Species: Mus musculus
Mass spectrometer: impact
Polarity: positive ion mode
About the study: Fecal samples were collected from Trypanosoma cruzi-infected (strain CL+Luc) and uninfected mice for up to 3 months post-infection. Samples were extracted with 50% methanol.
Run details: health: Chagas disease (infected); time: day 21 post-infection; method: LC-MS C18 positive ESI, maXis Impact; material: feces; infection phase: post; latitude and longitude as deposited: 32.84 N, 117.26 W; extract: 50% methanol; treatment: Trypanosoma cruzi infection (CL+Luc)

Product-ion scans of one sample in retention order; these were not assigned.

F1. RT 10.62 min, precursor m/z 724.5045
strong (>30%): 117.0964 447.2953 721.1501 175.1368 621.4127 721.4812 505.3310 99.0859 157.1259 563.3702 410.2574 186.1283 439.2766 371.2394 389.2523 679.4536 233.1753 87.0495 468.3002 115.0795 721.8200 391.2312 438.2877 681.4417 475.3083 133.0905 409.2679 695.4556
medium (5-30%): 467.3087 497.3185 504.3330 449.2708 433.2786 313.2000

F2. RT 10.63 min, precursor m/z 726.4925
strong (>30%): 726.4921
medium (5-30%): 724.9879 117.0958 175.1362 526.3444 99.0852 679.4570 555.3627 438.2931 447.2928 496.3291 505.3343
weak (<5%): 410.2563 467.3118 621.4131 497.3238 489.3242 724.2468 563.3781 449.2726 417.2666 496.8330 380.2487 724.4866 389.2511 409.2618 381.2383 504.3332 157.1250 391.2313 352.2123 565.3602 439.2787 623.4020 157.1091 491.3196

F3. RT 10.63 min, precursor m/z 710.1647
strong (>30%): 117.0958 175.1369 679.4604 621.4171 447.2900 380.2451 707.1451 505.3329 233.1768 438.2909 446.2872 389.2533 695.4607 563.3822 475.3084 579.3695 460.2972 706.8127 417.2654 496.3304 504.3322 463.2867 99.0858 157.1237 554.3669 707.4648 133.0909 115.0798 186.1265 593.3874 402.2619 555.3691 562.3694 504.8311

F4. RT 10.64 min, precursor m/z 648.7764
strong (>30%): 648.7770
medium (5-30%): 447.2934 389.2518 438.2894 505.3333 467.3126 621.4245 409.2690 117.0962 563.3752 380.2478 496.3315 157.1084 351.2257 371.2411 313.1992 438.7908 409.7722 186.1278 233.1772 331.2064 175.1364
weak (<5%): 448.2989 99.0860 496.8389 622.4159 646.9310 554.3759 429.2859 503.3177 506.3405 525.8544 342.2233 467.8122

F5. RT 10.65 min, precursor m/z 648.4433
strong (>30%): 648.4427
medium (5-30%): 447.2943 505.3365 409.2685 438.2917 621.4184 389.2552 563.3787 117.0960 467.3098 380.2483
weak (<5%): 351.2267 496.3300 525.3498 313.2011 175.1350 622.4202 564.3812 331.2118 186.1275 157.1092 409.7686 467.8093 438.7906 448.2971 390.2555 115.0814 525.8515 233.1765 99.0857 646.4307 380.7497 429.2826 506.3411 81.0367 583.3927

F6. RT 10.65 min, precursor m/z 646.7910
strong (>30%): 447.2941 621.4179 505.3356 389.2495 117.0958 409.2695 563.3762 467.3083 175.1373 438.2902 380.2474 622.4250 409.7689 644.6867
medium (5-30%): 496.3310 564.3763 390.2533 313.2016 157.1093 371.2432 506.3419 115.0795 496.8336 331.2112 525.3525 186.1275 438.7953 351.2301 99.0858 233.1772 467.8152 448.2969 157.1270 554.3732 429.2862

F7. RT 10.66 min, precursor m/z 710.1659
strong (>30%): 447.2946 117.0963 175.1364 679.4593 621.4205 438.2894 695.4562 505.3356 115.0815 157.1276 99.0857 496.3320 563.3718 380.2457 405.2454 463.2842 504.3311 417.2618 389.2540 475.3055 533.8508 467.3095 521.3307 347.2046 706.8065 157.1082 707.4826 525.3543 446.2845 579.3707 707.1490

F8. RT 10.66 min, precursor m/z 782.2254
strong (>30%): 467.3114 117.0955 438.2917 496.3321 175.1364 621.4168 679.4625 447.2946 737.4980 563.3793 525.3518 505.3359 525.8521 389.2531 496.8337 467.8146 554.3719 409.2697 583.3917 380.2493 157.1260 371.2425 157.1085 186.1292
medium (5-30%): 87.0493 554.8748 438.7875 612.4099 233.1779 409.7690 726.4961 726.1606 108.0913 351.2251 622.4209 99.0838

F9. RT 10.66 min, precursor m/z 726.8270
strong (>30%): 726.8263
medium (5-30%): 725.2375 724.9936 447.2947 497.3194 505.3337 117.0949 175.1375 563.3761 621.4217 439.2809 389.2508 613.4055 679.4593 526.3430 391.2286 468.3010 467.3105 410.2586 438.2915 115.0801 475.3082 555.3615 429.2841 226.9560 352.2138 380.2486 623.3999
weak (<5%): 157.1259 409.2729 681.4324 446.2859 467.8110 99.0849 381.2381 439.7828

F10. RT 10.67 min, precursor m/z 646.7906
strong (>30%): 447.2945 563.3786 621.4179 505.3353 389.2534 117.0960 438.2895 409.2690 175.1375 380.2485 496.3335 467.3093 371.2411 448.2978
medium (5-30%): 331.2110 99.0867 525.3522 233.1776 409.7707 438.7917 564.3782 351.2268 157.1264 313.1996 622.4211 380.7533 467.8136 525.8531 429.2837 506.3359 496.8329 186.1287 390.2557

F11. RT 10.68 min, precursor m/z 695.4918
strong (>30%): 692.4728 117.0961 505.3346 447.2937 186.1290 692.1344 175.1358 389.2521 419.2655 453.2950 651.4285 563.3751 438.2932 679.4573 226.9546 467.3099 157.1257 409.2672 87.0490 477.3022 99.0856 593.3887
medium (5-30%): 621.4304 482.3154 677.9601 677.7159 692.8141 693.1387 496.3277 216.9256 424.2779 554.3716 511.3372 511.8412 313.1977 525.8514

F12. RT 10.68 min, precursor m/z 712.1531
strong (>30%): 712.1522
medium (5-30%): 447.2945 505.3346 446.2877 417.2646 679.4548 405.2469 117.0952 389.2520 563.3763 709.7407 695.4548 175.1380 496.3316 504.3284 99.0868 380.2494 533.3493 438.2892 186.1284 233.1777 409.2698 709.4832 621.4156 157.1277 709.9897 395.2558 475.3081 431.2790
weak (<5%): 467.3088 402.2604 347.2078 388.2440 331.2130 504.8312 489.3251

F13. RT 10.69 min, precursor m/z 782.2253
strong (>30%): 467.3113 438.2914 496.3310 525.3555 447.2953 409.2696 175.1371 117.0959 737.5046 505.3350 679.4608 554.3730 99.0859 157.1264 389.2515 621.4205 380.2487 467.8154 313.2010 233.1802 409.7711 583.3908 186.1293 496.8308 525.8499 87.0491 563.3741
medium (5-30%): 680.4641 738.5076 554.8751 612.4133 157.1084 371.2461 351.2269 583.8942 726.8191

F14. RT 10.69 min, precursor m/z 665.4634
strong (>30%): 663.1194 662.7842 663.4536 663.7883
weak (<5%): 117.0950 648.1078 505.3354 648.4479 663.3530 115.0787 226.9562 496.3342 526.3486 555.3668 467.3090

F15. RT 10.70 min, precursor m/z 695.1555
strong (>30%): 692.4673 679.4561 117.0964 447.2942 505.3340 692.1357 175.1373 115.0797 226.9559 389.2525 233.1769 621.4181 692.2190 395.2527 419.2595 409.2695 453.2916 467.3139 691.9691 482.3238 677.4603 424.2718 99.0859 651.4236 496.8293 692.7222 563.3792 87.0512 496.3323 593.3889 482.8174 477.3040 380.2456 157.1254 186.1275 511.3412

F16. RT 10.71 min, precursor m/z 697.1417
strong (>30%): 697.1421
medium (5-30%): 117.0959 389.2522 409.2688 424.2744 453.2964 679.4536 447.2945 419.2622 651.4271 505.3337 621.4159 563.3771 438.2880 477.3036 482.3138
weak (<5%): 677.7121 593.3896 525.3516 511.3380 87.0500 157.1254 175.1393 186.1270 395.2527 677.4551 361.2223 467.3122 540.3547 366.2357 380.2460 496.3286 233.1764 157.1114 535.3412 115.0798

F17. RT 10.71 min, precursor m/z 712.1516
strong (>30%): 712.1515
medium (5-30%): 117.0958 417.2648 438.2907 505.3333 709.4795 389.2522 709.7405 475.3070 621.4206 504.3334 99.0851 388.2471 563.3742 447.2901 695.4605 679.4608 446.2891 175.1361 709.9935 157.1263 467.3120 710.2389 533.3519 496.3265
weak (<5%): 562.3714 405.2513 380.2473 496.8318 533.8494 554.3751 233.1767 525.3498 115.0800

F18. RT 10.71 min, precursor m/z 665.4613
strong (>30%): 663.1192 662.7845 663.4531
medium (5-30%): 663.7866
weak (<5%): 525.3510 496.3308 621.4155 438.2890 555.3684 380.2494 648.1094 226.9543 447.2892 583.3831 563.3799 439.2824 395.2530 504.3255 117.0957 554.3755 389.2555 402.2608

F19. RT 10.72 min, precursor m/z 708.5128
strong (>30%): 447.2933 117.0966 679.4565 505.3350 175.1373 706.1444 446.2897 504.3248 475.3116 409.2693 389.2543 706.8123 496.3274 438.2920 99.0861 115.0803 621.4176 533.3483 417.2689 467.3109 463.2875 563.3796 475.8099 706.4735 157.1261 637.4121 525.3485 351.2266 388.2439 504.8265 554.3718 695.4553 87.0497 533.8499 380.2440 233.1769

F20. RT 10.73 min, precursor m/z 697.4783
strong (>30%): 697.4768
medium (5-30%): 117.0957 447.2936 453.2923 389.2552 424.2721 621.4198 482.3134 361.2240 438.2929 505.3336 409.2669 563.3806 99.0851 679.4566 460.3000 419.2669 651.4285 395.2531 496.3322 467.8136 467.3105 680.4650 511.3397 331.2111
weak (<5%): 593.3843 477.3028 482.8207 380.2494 313.2007 157.1257 87.0484

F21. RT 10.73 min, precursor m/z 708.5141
strong (>30%): 117.0959 706.4799 438.2924 175.1377 447.2935 389.2529 467.3097 505.3328 621.4201 463.2906 706.1379 563.3796 679.4587 695.4536 504.3328 496.3342 446.2893 409.2713 533.3551 475.3087 525.3542 157.1258 186.1290 233.1785 637.4108 133.0902 682.4706 405.2478 417.2691 388.2467 521.3294 371.2421 380.2463 446.7866 99.0862
medium (5-30%): 351.2274

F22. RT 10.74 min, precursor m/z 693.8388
strong (>30%): 563.3752 692.2167 447.2946 117.0960 424.2743 175.1375 477.3036 482.3170 453.2962 621.4178 505.3372 677.7101 691.9683 409.2682 395.2542 679.4584 496.3310 511.3400 389.2517 651.4312 438.2913 467.3181 593.3901 535.3445 525.3540 226.9546 99.0859 361.2221 453.7969 380.2481 419.2636 157.1266 491.3164 511.8400 244.1687

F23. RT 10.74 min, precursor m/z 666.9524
strong (>30%): 666.9561 663.4517 663.7901 648.1084 648.4447
medium (5-30%): 438.2907 663.1130 525.3535 496.3285 409.2687 563.3727 447.2922 226.9533 505.3374 648.7783 554.3737 389.2513 583.3928 467.3121 439.2762 175.1370 664.1289 115.0809 99.0864 157.1072 157.1254 621.4194 117.0977 87.0489 380.2502 410.2633

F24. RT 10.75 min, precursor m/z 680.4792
strong (>30%): 677.7089 677.9582 677.4575 678.2090 678.4532
medium (5-30%): 678.7053 678.9520 438.2901 678.1328 117.0963 505.3359 447.2934 665.4480 496.3272 467.3152 175.1381 666.4473 431.2806 563.3754 677.7957 99.0868 389.2535 373.2435 489.3266 433.2718 666.7073
weak (<5%): 226.9554 375.2325 233.1778

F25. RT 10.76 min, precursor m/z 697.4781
strong (>30%): 697.4777
medium (5-30%): 117.0961 389.2524 447.2947 505.3359 679.4597 621.4201 482.3177 438.2906 395.2558 424.2767 453.2976 563.3784 419.2652 87.0497 496.3356 175.1389 409.2726 651.4344 540.3582
weak (<5%): 467.3139 380.2491 511.3377 438.7946 313.2016 157.1259 482.8134 680.4601 186.1289 460.3047 361.2200 677.4532 431.2816 366.2373 535.3426 525.3514

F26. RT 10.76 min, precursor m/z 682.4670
strong (>30%): 682.4672
medium (5-30%): 679.4632 447.2953 438.2894 680.9642 680.4636 117.0961 402.2586 433.2788 389.2564 491.3209 467.3103 680.7184 563.3807 621.4317 665.4470 576.3931 460.3062 409.2672 431.2805 233.1793 431.7802 666.7075
weak (<5%): 505.3392 666.4418 331.2121 99.0841 380.2462 518.3417 549.3600 175.1362 678.9492 157.1087 409.7702 438.7961 313.2002

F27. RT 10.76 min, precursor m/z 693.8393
strong (>30%): 692.2219 117.0964 691.9706 563.3764 447.2963 679.4597 389.2531 419.2632 175.1385 380.2475 438.2866 482.3199 621.4189 409.2707 453.2934 651.4278 569.3843 505.3360 467.3079 593.3901 424.2755 477.3113 535.3507 395.2544 157.1268 511.3352 366.2352 564.3761 115.0808
medium (5-30%): 677.4559 371.2393 467.8160 482.8137 525.3503 540.3613 313.2039

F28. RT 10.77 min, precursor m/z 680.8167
strong (>30%): 677.7101 677.9608 677.4595 678.2079 678.4614
medium (5-30%): 117.0964 678.7139 447.2920 677.7947 433.2804 175.1389 491.3189 666.4530 678.9576 431.2807 409.2659 621.4202 678.1385 607.4046 563.3748 402.2591 186.1267 505.3416 375.2396 233.1783 665.4380 549.3666 99.0856 380.2501 157.1246 313.2023 389.2581 467.8120

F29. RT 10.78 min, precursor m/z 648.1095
strong (>30%): 648.1095
medium (5-30%): 447.2950 645.6802 389.2543 505.3358 621.4175 645.9307 467.3111 563.3777 409.2703 438.2908 117.0956 645.4258
weak (<5%): 646.4299 646.1822 157.1058 525.3498 496.3324 371.2409 467.8113 380.2507 331.2091 564.3786 313.2030 438.7930 496.8346 622.4118 175.1403 351.2275 644.9424 409.7744 87.0484 233.1774 380.7463 644.6895

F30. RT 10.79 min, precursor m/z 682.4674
strong (>30%): 682.4672
medium (5-30%): 447.2931 679.4595 505.3368 117.0962 460.3048 563.3725 433.2782 389.2527 175.1374 467.3103 380.2507 409.2714
weak (<5%): 680.4596 518.3441 496.3327 438.2881 489.3261 665.4444 680.7147 491.3246 621.4135 549.3610 489.8265 375.2415 431.2802 157.1280 607.4019 373.2407 186.1267 313.2015 233.1788 666.4526 431.7835

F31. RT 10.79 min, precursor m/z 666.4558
strong (>30%): 666.4514 663.1219 447.2948 663.4524 117.0970 438.2917 505.3331
medium (5-30%): 563.3757 175.1370 496.3290 525.3521 409.2690 621.4167 389.2528 467.3106 663.7875 380.2443 133.0907 662.7825 468.3057 115.0803 233.1766 497.3229 157.1266 554.3680 503.3184 87.0508 186.1283 157.1087

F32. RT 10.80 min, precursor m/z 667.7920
strong (>30%): 667.7928
medium (5-30%): 467.3105 389.2536 447.2937 409.2701 438.2882 621.4196 496.3336 505.3382 117.0957 380.2496 563.3778 371.2390 496.8334 175.1369 525.3536 554.3781 409.7701 525.8518 313.1980 233.1796 648.1071 467.8093 583.8988 331.2095 648.7777
weak (<5%): 351.2261 157.1246

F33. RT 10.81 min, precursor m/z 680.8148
strong (>30%): 677.7102 677.9595 677.4557 678.2104 117.0958 678.4585
medium (5-30%): 175.1368 447.2953 621.4197 505.3385 491.3216 607.4069 389.2527 678.7083 665.4432 563.3777 438.2890 433.2822 460.3015 409.2698 431.2811 375.2334 666.4514 402.2627 87.0504 549.3586 489.3165 518.3448 460.8045 380.2509 313.1989 373.2389

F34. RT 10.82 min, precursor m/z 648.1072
strong (>30%): 648.1073
medium (5-30%): 645.6785 645.9312 447.2935 644.6883 645.4344 621.4192 646.1783 505.3343 389.2511 409.2686 646.4280 563.3791 644.9401 645.1908 175.1378 380.2487 117.0959 438.2886 467.3140
weak (<5%): 87.0511 496.3300 313.2060 525.3496 371.2428 622.4211 351.2305 583.3914 157.1254 467.8102 438.7878 186.1267 255.1614 216.9298 496.8346

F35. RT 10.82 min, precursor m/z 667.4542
strong (>30%): 667.4556
medium (5-30%): 447.2928 621.4195 438.2900 505.3373 117.0953 389.2538 467.3124 409.2680 496.3318 563.3763 554.3696 438.7910 175.1369 380.2490
weak (<5%): 467.8134 313.2017 186.1292 525.3518 554.8787 233.1771 331.2092 157.1099 157.1262 409.7717 496.8322 448.2941 506.3383

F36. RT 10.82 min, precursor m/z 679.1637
strong (>30%): 677.4537 467.3127 431.2810 117.0958 460.3030 505.3347 447.2923 491.3205 389.2501 665.4470 563.3777 489.3173 433.2792
medium (5-30%): 175.1377 380.2493 607.4012 402.2622 409.2684 438.2886 115.0801 373.2401 496.3337 525.3502 621.4193 157.1283 549.3634 583.3921 409.7717 186.1291 375.2342 518.3439 496.8311

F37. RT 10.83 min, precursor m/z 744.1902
strong (>30%): 117.0953 740.4944 175.1387 233.1770 447.2980 496.3396 555.3674 621.4193 389.2520 505.3370 468.3046 497.3264 438.2907 740.8299 679.4640 739.4783 157.1251 410.2608 741.4996 186.1281 737.4944 696.8115 563.3722 99.0846 409.2689 741.1714 525.3494 467.3046 405.2472 521.3292 725.7394
medium (5-30%): 526.8475 497.8248 380.7466 489.3219 681.4457

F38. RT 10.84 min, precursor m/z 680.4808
strong (>30%): 677.7141 677.9604 677.4611 117.0957 678.2096 677.4238 433.2781 447.2944 175.1366 389.2529
medium (5-30%): 431.2818 505.3354 491.3215 665.4448 157.1272 563.3758 678.4561 621.4186 380.2475 549.3635 607.4033 489.3202 438.2910 409.2689 375.2368 467.3079 233.1785 115.0805 402.2616 666.4499 467.8141 313.2009 99.0859 525.8603

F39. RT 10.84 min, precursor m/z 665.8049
strong (>30%): 447.2946 505.3377 117.0960 621.4199 409.2699 389.2544 175.1369 467.3131 438.2907 380.2457 563.3781 496.3323 525.3537 438.7929 186.1287 496.8337 467.8109 157.1067
medium (5-30%): 554.3737 313.2021 371.2409 409.7687 157.1270 564.3785 663.4513 663.1183 448.2976 429.2849 622.4235

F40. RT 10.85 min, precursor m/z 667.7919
strong (>30%): 667.7914
medium (5-30%): 447.2952 409.2696 505.3364 467.3113 389.2538 621.4198 438.2917 563.3771 117.0960 496.3332 525.3507 380.2470 175.1370 438.7930 409.7714
weak (<5%): 467.8134 622.4232 186.1282 496.8338 313.2015 371.2439 525.8525 331.2106 506.3387 157.1067 554.3766 233.1781 583.3938 351.2276
